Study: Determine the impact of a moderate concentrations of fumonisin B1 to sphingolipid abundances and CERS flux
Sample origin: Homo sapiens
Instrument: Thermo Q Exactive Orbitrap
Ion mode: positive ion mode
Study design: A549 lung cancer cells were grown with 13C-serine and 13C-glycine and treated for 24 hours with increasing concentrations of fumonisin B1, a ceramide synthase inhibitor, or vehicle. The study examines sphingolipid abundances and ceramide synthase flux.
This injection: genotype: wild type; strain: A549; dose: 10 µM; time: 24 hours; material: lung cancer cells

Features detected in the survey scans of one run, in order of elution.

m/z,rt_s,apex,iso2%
371.163,1030,2.3e5,-
790.839,1032,1.8e5,-
796.740,1035,4.5e5,-
1475.073,1038,8.6e5,-
1481.031,1038,4.1e5,-
533.530,1039,2.4e5,-
1480.028,1040,4.2e5,-
1477.079,1040,4.0e5,-
1458.046,1040,2.2e5,-
550.557,1040,1.9e5,-
1502.010,1040,1.7e5,49
1478.082,1042,1.6e5,-
1437.057,1046,1.4e5,55
755.653,1047,2.1e5,-
750.698,1048,3.4e5,-
715.661,1048,1.4e5,-
1174.333,1049,1.4e5,-
1175.333,1051,4.1e5,-
1176.832,1051,4.0e5,-
357.147,1051,1.8e5,-
486.457,1051,1.6e6,5
730.687,1051,3.6e5,-
737.652,1053,1.1e6,-
500.473,1053,5.7e5,-
902.819,1053,4.3e5,27
397.147,1053,1.3e5,-
752.622,1053,5.2e5,-
1176.332,1053,5.1e5,-
1174.833,1053,2.6e5,-
1101.814,1055,1.5e5,-
989.515,1070,1.2e5,-
627.536,1071,1.7e5,-
325.126,1074,2.8e5,-
984.560,1074,2.7e5,-
656.754,1079,1.3e5,-
439.886,1080,3.1e5,-
425.870,1080,1.3e5,-
448.891,1082,1.5e5,-
428.842,1087,1.5e5,-
705.645,1089,1.3e5,-
418.862,1098,1.5e5,-
550.882,1100,1.2e5,-
616.828,1106,1.5e5,-
594.846,1107,2.0e5,-
572.864,1110,2.1e5,-
